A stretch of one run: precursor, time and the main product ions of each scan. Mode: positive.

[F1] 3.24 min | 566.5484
BEGIN PEAKS
<524.3234, 0.148>
<523.8215, 0.771>
<523.3230, 1.000>
<515.8152, 0.073>
<515.3097, 0.130>
<514.8090, 0.232>
<514.3192, 0.086>
<502.8100, 0.070>
<502.3110, 0.072>
<493.3040, 0.095>
<474.7982, 0.136>
<439.7794, 0.188>
<439.2767, 0.370>
<431.2679, 0.097>
<430.7659, 0.298>
<418.2693, 0.085>
<409.2618, 0.095>
<382.2362, 0.115>
<378.6712, 0.087>
<361.2220, 0.086>
<360.7341, 0.101>
<349.2161, 0.079>
<256.0927, 0.073>
<255.1086, 0.076>
<175.1189, 0.144>
<173.1300, 0.076>
<169.0953, 0.191>
<141.1016, 0.225>
END PEAKS

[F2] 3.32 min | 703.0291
BEGIN PEAKS
<703.0274, 1.000>
<624.3983, 0.067>
<607.3668, 0.027>
<586.2700, 0.031>
<559.7429, 0.029>
<547.3394, 0.029>
<545.8302, 0.041>
<545.3298, 0.050>
<527.3352, 0.028>
<446.2743, 0.028>
<445.7740, 0.119>
<445.2701, 0.187>
<414.1849, 0.044>
<396.7436, 0.028>
<378.6653, 0.027>
<369.6658, 0.039>
<361.7300, 0.080>
<361.2268, 0.202>
<352.7143, 0.055>
<313.1992, 0.036>
<312.6995, 0.120>
<255.1077, 0.027>
<244.1304, 0.028>
<175.1176, 0.068>
<169.0965, 0.070>
<141.1002, 0.032>
<129.0989, 0.027>
<114.0556, 0.027>
END PEAKS

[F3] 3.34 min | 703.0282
BEGIN PEAKS
<703.0262, 1.000>
<644.0137, 0.034>
<624.3929, 0.065>
<565.3440, 0.047>
<559.7377, 0.032>
<547.3337, 0.032>
<546.3325, 0.039>
<545.8319, 0.038>
<545.3253, 0.077>
<527.3416, 0.044>
<450.2846, 0.046>
<446.2739, 0.055>
<445.7757, 0.141>
<445.2726, 0.183>
<414.1856, 0.060>
<378.6726, 0.031>
<369.6573, 0.027>
<362.2295, 0.031>
<361.7260, 0.099>
<361.2256, 0.293>
<352.7127, 0.062>
<345.1404, 0.028>
<313.2040, 0.042>
<312.7006, 0.104>
<256.0923, 0.047>
<175.1193, 0.096>
<169.0958, 0.049>
<141.1019, 0.045>
END PEAKS

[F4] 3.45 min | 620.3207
BEGIN PEAKS
<602.0211, 0.027>
<559.0179, 0.035>
<558.0181, 0.335>
<541.0071, 0.101>
<540.0064, 1.000>
<478.9840, 0.047>
<477.9886, 0.399>
<475.9931, 0.213>
<457.9841, 0.045>
<455.9873, 0.146>
<415.9712, 0.142>
<413.9779, 0.122>
<411.9795, 0.025>
<395.9650, 0.044>
<393.9694, 0.179>
<391.9774, 0.024>
<373.9640, 0.037>
<353.9551, 0.052>
<351.9587, 0.084>
<349.9640, 0.025>
<331.9536, 0.084>
<329.9598, 0.037>
<292.9255, 0.025>
<291.9380, 0.041>
<290.9267, 0.025>
<289.9422, 0.051>
<287.9474, 0.031>
<245.9407, 0.025>
END PEAKS

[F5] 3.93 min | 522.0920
BEGIN PEAKS
<491.0866, 0.029>
<482.1131, 0.058>
<481.1113, 0.271>
<473.0784, 0.028>
<456.0670, 0.030>
<455.0660, 0.133>
<439.0984, 0.053>
<385.0590, 0.038>
<383.0392, 0.035>
<371.0446, 0.061>
<367.0466, 0.038>
<365.0309, 0.054>
<353.0355, 0.066>
<329.0337, 0.108>
<311.0231, 0.049>
<278.0498, 0.038>
<277.0463, 0.355>
<257.0670, 0.020>
<256.0687, 0.181>
<255.0643, 1.000>
<237.0290, 0.046>
<219.0175, 0.066>
<201.0062, 0.031>
<120.0813, 0.041>
END PEAKS

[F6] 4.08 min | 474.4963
BEGIN PEAKS
<469.2268, 0.040>
<315.1693, 0.054>
<272.0621, 0.244>
<271.0595, 1.000>
<259.0958, 0.049>
<243.1123, 0.086>
<215.1372, 0.045>
<211.1422, 0.042>
<200.1375, 0.051>
<183.1513, 0.062>
<155.0810, 0.120>
<143.1176, 0.066>
<129.1027, 0.189>
<127.0869, 0.088>
<110.0704, 0.079>
<102.0578, 0.070>
<70.0659, 0.045>
END PEAKS

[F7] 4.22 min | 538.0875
BEGIN PEAKS
<531.0782, 0.026>
<525.0881, 0.023>
<523.0864, 0.038>
<497.1103, 0.062>
<489.0695, 0.070>
<471.0550, 0.044>
<456.0998, 0.033>
<455.0984, 0.143>
<423.0473, 0.025>
<411.0425, 0.029>
<405.0538, 0.023>
<387.0349, 0.041>
<364.0402, 0.058>
<363.0377, 0.374>
<346.0298, 0.041>
<345.0291, 0.195>
<328.0161, 0.023>
<327.0152, 0.037>
<294.0469, 0.120>
<293.0410, 0.928>
<287.0529, 0.034>
<273.0675, 0.032>
<272.0631, 0.198>
<271.0594, 1.000>
<129.1028, 0.025>
END PEAKS

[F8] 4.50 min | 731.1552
BEGIN PEAKS
<597.0680, 0.077>
<579.0540, 0.037>
<550.0898, 0.076>
<549.0916, 0.294>
<533.0888, 0.020>
<531.0827, 0.113>
<513.0704, 0.030>
<495.0607, 0.045>
<476.1320, 0.024>
<475.1247, 0.052>
<387.0405, 0.025>
<363.0381, 0.101>
<345.0291, 0.063>
<327.0175, 0.032>
<272.0645, 0.270>
<271.0594, 1.000>
END PEAKS

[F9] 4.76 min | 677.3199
BEGIN PEAKS
<615.3850, 0.085>
<458.3715, 0.251>
<457.3675, 0.631>
<440.3564, 0.186>
<439.3562, 0.494>
<422.3515, 0.153>
<421.3488, 0.341>
<399.3225, 0.074>
<263.2015, 0.124>
<247.0812, 0.357>
<233.1842, 0.075>
<229.0691, 0.153>
<223.0613, 0.078>
<219.1740, 0.135>
<215.1783, 0.109>
<207.1750, 0.072>
<201.1639, 0.087>
<189.1629, 0.109>
<187.0607, 0.737>
<169.0473, 0.152>
<163.0596, 0.191>
<159.0268, 0.122>
<149.1308, 0.109>
<145.0473, 0.238>
<141.0181, 0.385>
<127.0389, 1.000>
<109.0275, 0.480>
<97.0275, 0.088>
END PEAKS

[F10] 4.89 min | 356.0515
BEGIN PEAKS
<352.0419, 0.040>
<351.0435, 0.197>
<345.0366, 0.099>
<335.0394, 0.080>
<334.0399, 0.155>
<333.0349, 1.000>
<331.0419, 0.043>
<327.0176, 0.050>
<315.0246, 0.100>
END PEAKS

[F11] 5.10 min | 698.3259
BEGIN PEAKS
<615.3895, 0.075>
<458.3728, 0.193>
<457.3663, 0.580>
<440.3642, 0.291>
<439.3551, 0.595>
<422.3504, 0.099>
<421.3446, 0.380>
<409.3469, 0.083>
<289.0942, 0.098>
<263.2016, 0.093>
<233.1891, 0.074>
<229.0679, 0.310>
<219.1764, 0.116>
<203.1770, 0.122>
<201.1594, 0.074>
<193.1574, 0.113>
<189.1660, 0.074>
<187.0613, 0.081>
<170.0545, 0.077>
<169.0490, 0.668>
<163.0611, 0.222>
<159.0272, 0.130>
<145.0450, 0.140>
<141.0173, 0.356>
<139.0394, 0.148>
<127.0394, 0.371>
<110.0312, 0.102>
<109.0280, 1.000>
END PEAKS

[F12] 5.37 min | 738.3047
BEGIN PEAKS
<738.3042, 0.165>
<576.7556, 0.092>
<576.2512, 0.098>
<557.1053, 0.227>
<539.0936, 0.119>
<523.1231, 0.344>
<519.0995, 0.090>
<498.0900, 0.157>
<497.0797, 0.520>
<489.2419, 0.152>
<488.7386, 0.404>
<488.2359, 0.486>
<479.7283, 0.282>
<479.2278, 0.338>
<458.2225, 0.129>
<449.2203, 0.190>
<441.0914, 0.264>
<423.0811, 0.499>
<381.0669, 0.120>
<347.0941, 0.104>
<331.1031, 0.158>
<269.0594, 0.170>
<169.0496, 1.000>
<145.0481, 0.190>
<139.0400, 0.111>
<127.0370, 0.305>
<115.0376, 0.098>
<109.0283, 0.548>
END PEAKS

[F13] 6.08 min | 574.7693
BEGIN PEAKS
<564.2643, 0.078>
<563.7644, 0.222>
<563.2617, 0.347>
<554.7678, 0.058>
<541.1082, 0.056>
<499.0867, 0.042>
<482.0919, 0.154>
<481.0887, 1.000>
<425.0977, 0.201>
<407.0905, 0.041>
<335.0304, 0.117>
<293.0192, 0.070>
<279.0374, 0.323>
<261.0297, 0.123>
<229.1965, 0.044>
<217.1945, 0.066>
<215.1785, 0.049>
<203.1792, 0.090>
<189.1650, 0.045>
<175.1466, 0.064>
<163.1465, 0.043>
<159.1134, 0.044>
<127.0397, 0.257>
<123.1190, 0.053>
<121.0997, 0.042>
<109.0998, 0.048>
<107.0847, 0.077>
<101.0227, 0.051>
END PEAKS

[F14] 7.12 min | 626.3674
BEGIN PEAKS
<624.0370, 0.287>
<623.0334, 1.000>
<622.0303, 0.032>
<559.0165, 0.037>
<543.3305, 0.043>
<542.3262, 0.110>
<542.0098, 0.031>
<541.0112, 0.111>
<540.0060, 0.031>
<478.9924, 0.029>
<477.9869, 0.021>
<476.9943, 0.024>
<456.9922, 0.021>
<394.9753, 0.026>
<331.9572, 0.021>
<276.0597, 0.061>
<220.0359, 0.055>
<188.0934, 0.120>
<184.0706, 0.023>
<152.0715, 0.049>
<122.0583, 0.032>
END PEAKS

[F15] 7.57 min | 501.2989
BEGIN PEAKS
<496.2412, 0.041>
<495.2430, 0.158>
<478.2332, 0.072>
<477.2283, 0.314>
<462.2680, 0.111>
<461.2657, 1.000>
<459.2166, 0.038>
<443.2543, 0.151>
<421.2044, 0.035>
<382.9878, 0.042>
<381.2995, 0.032>
<364.9737, 0.046>
<342.3085, 0.099>
<341.3063, 0.393>
<326.9554, 0.043>
<308.9466, 0.193>
<290.9343, 0.026>
<246.9893, 0.041>
<228.9783, 0.074>
<210.9678, 0.030>
<195.0033, 0.070>
<190.9612, 0.028>
<184.0699, 0.020>
<172.9501, 0.041>
<164.0076, 0.021>
<154.9421, 0.031>
<145.9947, 0.023>
<120.9655, 0.048>
END PEAKS

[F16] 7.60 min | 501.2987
BEGIN PEAKS
<495.2357, 0.047>
<478.2278, 0.032>
<477.2318, 0.129>
<462.2685, 0.139>
<461.2661, 1.000>
<444.2655, 0.042>
<443.2561, 0.095>
<364.9754, 0.055>
<342.3074, 0.039>
<341.3067, 0.392>
<308.9438, 0.096>
<195.0038, 0.086>
<184.0732, 0.035>
<172.9457, 0.027>
<145.9984, 0.049>
<120.9660, 0.065>
END PEAKS

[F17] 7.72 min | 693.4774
BEGIN PEAKS
<693.4781, 1.000>
<346.2735, 0.048>
<184.0706, 0.078>
END PEAKS

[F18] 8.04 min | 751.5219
BEGIN PEAKS
<751.5195, 1.000>
<748.5830, 0.019>
<578.5110, 0.011>
<577.5219, 0.051>
<185.0762, 0.010>
<184.0727, 0.144>
END PEAKS

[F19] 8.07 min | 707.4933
BEGIN PEAKS
<707.4931, 1.000>
<247.2073, 0.012>
<184.0728, 0.150>
END PEAKS

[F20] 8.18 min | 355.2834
BEGIN PEAKS
<355.2831, 1.000>
<335.1895, 0.469>
<318.1831, 0.054>
<317.1772, 0.171>
END PEAKS

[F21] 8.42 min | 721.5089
BEGIN PEAKS
<721.5111, 1.000>
<718.5704, 0.045>
<578.5269, 0.102>
<577.5211, 0.194>
<426.3262, 0.051>
<185.0776, 0.036>
<184.0720, 0.666>
END PEAKS

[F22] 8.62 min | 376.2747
BEGIN PEAKS
<376.2724, 0.081>
<357.2336, 0.352>
<340.2251, 0.213>
<339.2202, 1.000>
<321.2103, 0.176>
<247.2417, 0.050>
<244.1569, 0.072>
<223.0486, 0.098>
<207.1313, 0.047>
<167.0223, 0.091>
<149.0109, 0.239>
<135.1161, 0.039>
<131.0023, 0.156>
<121.1008, 0.071>
<112.0295, 0.086>
<109.1027, 0.066>
END PEAKS

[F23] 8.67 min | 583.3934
BEGIN PEAKS
<583.8931, 0.575>
<583.3952, 1.000>
<583.3380, 0.062>
END PEAKS

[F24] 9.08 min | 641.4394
BEGIN PEAKS
<641.9363, 0.717>
<641.8328, 0.048>
<641.4372, 1.000>
END PEAKS

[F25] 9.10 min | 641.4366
BEGIN PEAKS
<641.4368, 1.000>
<184.0751, 0.052>
<147.1154, 0.029>
END PEAKS

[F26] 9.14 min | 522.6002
BEGIN PEAKS
<522.6002, 1.000>
<184.0725, 0.156>
<125.0019, 0.045>
END PEAKS

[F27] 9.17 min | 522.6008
BEGIN PEAKS
<522.5982, 1.000>
<184.0725, 0.264>
<124.9960, 0.026>
<104.1062, 0.024>
END PEAKS

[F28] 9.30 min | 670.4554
BEGIN PEAKS
<670.4581, 1.000>
<667.4002, 0.057>
<389.2492, 0.034>
<184.0686, 0.044>
END PEAKS

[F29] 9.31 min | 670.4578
BEGIN PEAKS
<670.4578, 1.000>
<668.4080, 0.022>
<667.4157, 0.042>
<667.3783, 0.031>
<184.0747, 0.024>
END PEAKS

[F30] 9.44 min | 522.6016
BEGIN PEAKS
<522.6000, 1.000>
<270.3186, 0.040>
<185.0758, 0.024>
<184.0738, 0.151>
<104.1043, 0.019>
END PEAKS

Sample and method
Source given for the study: food metagenome
Mass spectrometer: maXis
Preparation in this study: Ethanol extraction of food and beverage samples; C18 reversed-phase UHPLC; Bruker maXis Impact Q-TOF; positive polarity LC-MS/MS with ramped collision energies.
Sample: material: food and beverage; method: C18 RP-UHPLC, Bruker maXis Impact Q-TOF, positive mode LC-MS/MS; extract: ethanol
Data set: Global Foodomics dataset 3500
Repository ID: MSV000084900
